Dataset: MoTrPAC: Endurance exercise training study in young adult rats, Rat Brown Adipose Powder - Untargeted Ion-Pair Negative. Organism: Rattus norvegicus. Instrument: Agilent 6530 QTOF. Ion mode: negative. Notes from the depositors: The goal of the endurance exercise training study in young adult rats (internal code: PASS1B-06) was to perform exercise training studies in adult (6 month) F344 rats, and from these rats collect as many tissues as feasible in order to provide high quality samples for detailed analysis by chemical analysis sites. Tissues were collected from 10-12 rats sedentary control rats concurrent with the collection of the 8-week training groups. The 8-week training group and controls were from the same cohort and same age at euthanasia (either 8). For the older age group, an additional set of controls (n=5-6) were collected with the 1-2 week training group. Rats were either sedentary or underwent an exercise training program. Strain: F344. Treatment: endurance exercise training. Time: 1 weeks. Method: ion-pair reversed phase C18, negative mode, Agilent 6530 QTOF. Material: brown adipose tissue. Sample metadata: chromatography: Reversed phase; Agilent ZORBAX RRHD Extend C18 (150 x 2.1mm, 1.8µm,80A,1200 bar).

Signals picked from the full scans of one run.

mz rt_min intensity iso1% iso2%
190.973 6.62 7.0e3 - -
1105.057 6.62 5.5e3 - -
829.063 6.62 5.5e3 - -
758.970 6.62 4.9e3 - -
839.016 6.62 4.4e3 - -
645.025 6.62 4.4e3 - -
1089.094 6.62 4.0e3 - -
445.011 6.62 4.0e3 - -
598.993 6.62 3.9e3 - -
319.042 6.62 3.8e3 - -
779.079 6.62 3.6e3 - -
138.980 6.62 3.5e3 - -
498.938 6.62 3.4e3 - -
845.030 6.62 3.4e3 - -
853.055 6.62 3.2e3 - -
676.959 6.62 2.9e3 - -
1062.966 6.62 2.8e3 - -
1018.995 6.62 2.7e3 - -
1181.047 6.62 2.6e3 - -
460.978 6.62 2.6e3 - -
964.993 6.62 2.4e3 - -
283.068 6.64 8.1e3 - -
543.096 6.64 8.1e3 - -
501.060 6.64 6.5e3 - -
132.924 6.64 4.2e3 - -
364.968 6.64 4.1e3 - -
881.042 6.64 3.8e3 - -
667.009 6.64 3.6e3 - -
507.076 6.64 3.3e3 - -
783.066 6.64 3.1e3 - -
515.104 6.64 3.1e3 - -
774.937 6.64 3.0e3 - -
927.038 6.64 2.9e3 - -
412.953 6.64 2.8e3 - -
531.067 6.65 1.1e4 - -
429.153 6.65 9.8e3 - -
130.944 6.65 9.1e3 - -
407.171 6.65 7.5e3 - -
323.041 6.65 6.7e3 - -
300.039 6.65 5.8e3 - -
505.139 6.65 5.8e3 - -
605.050 6.65 5.5e3 - -
767.104 6.65 5.2e3 - -
780.952 6.65 5.0e3 - -
381.036 6.65 5.0e3 - -
301.055 6.65 4.9e3 26 -
476.957 6.65 4.9e3 - -
583.062 6.65 4.3e3 - -
315.096 6.65 4.2e3 - -
367.088 6.65 4.2e3 - -
599.031 6.65 4.0e3 - -
887.057 6.65 4.0e3 - -
399.026 6.65 3.9e3 - -
116.051 6.65 3.9e3 - -
761.088 6.65 3.8e3 - -
128.035 6.65 3.8e3 - -
423.025 6.65 3.6e3 - -
711.163 6.65 3.6e3 - -
409.167 6.65 3.5e3 - -
348.978 6.65 3.5e3 - -
307.067 6.65 3.4e3 - -
705.146 6.65 3.3e3 - -
561.076 6.65 3.2e3 - -
949.013 6.65 3.0e3 - -
92.928 6.65 2.8e3 - -
813.077 6.65 2.5e3 - -
629.038 6.65 2.4e3 - -
443.073 6.67 8.8e3 - -
271.036 6.67 8.2e3 - -
379.042 6.67 7.1e3 - -
381.009 6.67 6.0e3 - -
171.077 6.67 4.3e3 - -
346.296 6.67 4.2e3 - -
461.046 6.67 4.1e3 - -
391.081 6.67 3.7e3 - -
369.013 6.67 3.6e3 - -
225.064 6.67 3.2e3 - -
99.926 6.67 3.0e3 - -
421.011 6.67 2.9e3 - -
505.003 6.67 2.9e3 - -
196.895 6.67 2.9e3 - -
324.086 6.67 2.9e3 - -
463.042 6.67 2.8e3 - -
417.007 6.67 2.6e3 - -
103.040 6.69 6.7e3 - -
401.024 6.69 3.8e3 - -
417.014 6.69 3.6e3 - -
421.069 6.70 1.3e4 - -
397.079 6.70 1.0e4 - -
550.994 6.70 9.4e3 - -
350.979 6.70 9.2e3 - -
253.050 6.70 6.1e3 - -
290.965 6.70 5.1e3 - -
274.991 6.70 5.1e3 - -
475.001 6.70 5.0e3 - -
283.021 6.70 4.7e3 - -
437.056 6.70 4.3e3 - -
529.005 6.70 3.9e3 - -
566.963 6.70 2.7e3 - -
923.006 6.70 2.6e3 - -
580.983 6.70 2.6e3 - -
268.978 6.72 1.1e4 - -
647.015 6.72 6.4e3 - -
907.042 6.72 5.4e3 - -
640.998 6.72 5.3e3 20 -
1013.022 6.72 4.3e3 - -
335.011 6.72 4.0e3 - -
834.996 6.72 3.9e3 - -
473.066 6.72 3.8e3 - -
841.008 6.72 3.1e3 - -
723.008 6.72 3.0e3 - -
973.074 6.72 2.6e3 - -
1095.021 6.72 2.4e3 - -
819.028 6.74 1.2e4 - -
386.985 6.74 9.5e3 - -
885.061 6.74 8.7e3 18 -
328.996 6.74 6.9e3 - -
1079.055 6.74 6.5e3 31 -
1007.009 6.74 6.1e3 - -
574.965 6.74 5.1e3 - -
813.012 6.74 4.9e3 23 -
288.943 6.74 4.6e3 - -
178.884 6.74 4.0e3 - -
1022.982 6.74 3.8e3 - -
1073.035 6.74 3.5e3 - -
940.973 6.74 3.4e3 - -
420.922 6.74 3.1e3 - -
752.994 6.74 3.1e3 - -
764.949 6.74 2.7e3 - -
844.955 6.74 2.6e3 - -
534.187 6.74 2.5e3 - -
570.954 6.75 1.2e4 12 39
742.967 6.75 1.1e4 21 43
1179.019 6.75 1.1e4 34 17
286.947 6.75 1.0e4 - -
634.992 6.75 1.0e4 15 -
985.023 6.75 1.0e4 24 -
250.973 6.75 7.4e3 - -
1112.986 6.75 7.3e3 33 28
1185.036 6.75 6.9e3 32 -
1163.053 6.75 6.6e3 21 -
828.987 6.75 6.5e3 - -
936.962 6.75 4.9e3 25 56
994.986 6.75 4.6e3 - -
603.047 6.75 4.4e3 - -
641.003 6.75 4.3e3 25 -
1130.957 6.75 4.0e3 - -
1083.987 6.75 3.9e3 - -
1194.995 6.75 3.9e3 - -
1196.994 6.75 3.7e3 55 -
822.972 6.75 3.7e3 - -
650.958 6.75 3.3e3 - -
363.033 6.75 3.1e3 - -
458.960 6.75 3.0e3 - -
1002.997 6.75 2.9e3 - -
592.935 6.75 2.9e3 - -
1105.979 6.75 2.6e3 85 -
469.900 6.75 2.4e3 - -
1034.942 6.75 2.4e3 - -
1097.019 6.77 1.3e4 27 12
914.980 6.77 1.2e4 17 -
918.992 6.77 1.1e4 23 -
1108.976 6.77 9.3e3 27 -
470.900 6.77 5.7e3 - -
400.936 6.77 5.4e3 - -
1016.969 6.77 4.3e3 - -
517.038 6.77 3.6e3 - -
467.900 6.77 3.5e3 - -
642.914 6.77 3.3e3 - -
666.057 6.77 2.8e3 - -
570.283 6.77 2.6e3 - -
746.978 6.79 7.9e3 16 -
925.007 6.79 5.1e3 28 -
502.988 6.80 6.4e3 - -
504.986 6.80 3.4e3 - -
485.015 6.82 1.3e4 - -
491.032 6.82 8.9e3 - -
373.023 6.82 8.4e3 - -
506.997 6.82 5.4e3 - -
395.005 6.82 5.2e3 - -
379.039 6.82 4.4e3 - -
679.010 6.82 3.3e3 - -
423.064 6.84 1.2e4 - -
263.007 6.84 1.2e4 - -
435.021 6.84 9.4e3 - -
261.029 6.84 7.6e3 - -
59.014 6.84 7.2e3 - -
445.050 6.84 5.0e3 - -
437.018 6.84 4.1e3 - -
524.968 6.84 3.8e3 - -
352.956 6.84 3.2e3 - -
313.005 6.84 3.0e3 - -
1136.039 6.89 1.2e4 53 32
1000.989 6.89 1.2e4 - -
895.028 6.89 5.5e3 31 -
1114.061 6.89 5.1e3 56 -
1170.596 6.89 5.0e3 84 -
810.027 6.89 3.6e3 - -
260.047 6.89 3.5e3 - -
1189.566 6.89 2.8e3 96 -
